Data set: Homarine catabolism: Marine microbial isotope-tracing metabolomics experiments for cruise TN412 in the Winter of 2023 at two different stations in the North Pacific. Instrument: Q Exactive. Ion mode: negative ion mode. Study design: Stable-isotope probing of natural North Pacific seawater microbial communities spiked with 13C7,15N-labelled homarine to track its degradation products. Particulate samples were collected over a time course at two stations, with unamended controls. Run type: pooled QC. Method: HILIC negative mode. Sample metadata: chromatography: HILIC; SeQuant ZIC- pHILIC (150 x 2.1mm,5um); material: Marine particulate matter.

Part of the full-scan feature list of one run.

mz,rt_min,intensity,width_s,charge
158.035,7.89,5.0e4,18,-
164.065,7.89,4.9e4,21,-
137.071,7.89,4.8e4,9,-
172.051,7.89,4.5e4,13,-
160.051,7.90,1.5e5,5,-
284.268,7.90,6.6e4,13,-
211.912,7.90,4.7e4,30,-
61.027,7.92,7.7e4,16,-
184.007,7.92,5.1e4,16,-
61.005,7.95,5.2e4,5,-
93.008,7.99,2.3e5,19,-
161.046,7.99,1.7e5,20,-
190.073,7.99,1.6e5,19,-
173.046,7.99,1.3e5,24,-
268.925,7.99,1.3e5,4,-
216.089,7.99,1.2e5,24,-
185.083,7.99,1.2e5,13,-
166.062,7.99,1.1e5,13,-
148.062,7.99,1.0e5,17,-
117.020,7.99,9.0e4,19,-
147.030,7.99,6.8e4,18,-
201.089,7.99,6.8e4,13,-
146.054,7.99,6.4e4,24,-
94.040,7.99,6.1e4,29,-
193.073,7.99,6.0e4,17,-
199.073,7.99,6.0e4,43,-
132.019,7.99,6.0e4,16,-
255.100,7.99,5.8e4,18,-
243.100,7.99,5.4e4,18,-
205.073,7.99,5.2e4,12,-
151.051,7.99,5.0e4,7,-
146.046,7.99,4.9e4,11,-
85.040,7.99,4.8e4,16,-
61.017,8.01,4.1e5,5,-
130.086,8.01,1.5e5,14,-
212.236,8.01,5.1e4,13,-
176.057,8.02,4.7e4,21,-
111.055,8.04,2.9e5,28,-
123.019,8.04,7.4e4,17,-
65.997,8.06,3.6e5,17,-
178.071,8.06,3.2e5,14,-
84.027,8.06,7.5e4,20,-
115.050,8.06,5.7e4,13,-
99.055,8.06,5.3e4,6,-
218.105,8.06,4.8e4,35,-
116.071,8.07,2.5e5,14,-
100.003,8.07,4.9e4,17,-
66.009,8.09,3.6e5,15,-
204.089,8.09,8.6e4,11,-
147.055,8.09,5.1e4,19,-
61.036,8.13,7.4e4,18,-
72.992,8.15,5.8e4,30,-
109.051,8.15,5.3e4,30,-
112.039,8.16,4.7e4,31,-
115.075,8.18,1.9e5,32,-
61.037,8.18,5.5e4,14,-
90.009,8.19,3.9e5,4,-
80.964,8.19,3.8e5,18,-
506.832,8.19,3.8e5,4,-
347.886,8.19,3.6e5,5,-
135.067,8.19,3.5e5,4,-
119.024,8.19,2.8e5,4,-
367.883,8.19,2.8e5,7,-
612.797,8.19,2.4e5,6,-
180.957,8.19,2.0e5,4,-
93.008,8.19,1.8e5,7,-
200.094,8.19,1.7e5,5,-
108.039,8.19,1.6e5,4,-
246.930,8.19,1.6e5,6,-
312.902,8.19,1.5e5,5,-
225.089,8.19,1.4e5,5,-
96.959,8.19,1.3e5,6,-
158.046,8.19,1.3e5,5,-
179.057,8.19,1.1e5,5,-
178.062,8.19,1.0e5,5,-
200.057,8.19,9.3e4,16,-
150.016,8.19,8.9e4,10,-
312.012,8.19,7.8e4,21,-
242.105,8.19,6.8e4,19,-
149.082,8.19,6.5e4,5,-
176.046,8.19,6.3e4,5,-
93.019,8.19,6.2e4,8,-
110.024,8.19,6.0e4,34,-
211.073,8.19,4.4e4,28,-
131.043,8.19,4.4e4,27,-
129.032,8.21,5.8e4,12,-
61.004,8.21,5.2e4,14,-
208.110,8.21,5.0e4,10,-
464.867,8.21,4.4e4,20,-
337.906,8.23,5.4e4,34,-
212.132,8.23,4.9e4,18,-
146.972,8.24,1.2e5,19,-
144.957,8.24,9.3e4,20,-
252.938,8.24,8.5e4,21,-
358.902,8.24,7.0e4,25,-
134.048,8.24,7.0e4,15,-
292.930,8.24,6.7e4,22,-
122.975,8.24,6.3e4,11,-
398.895,8.24,5.9e4,25,-
106.980,8.26,1.4e5,22,-
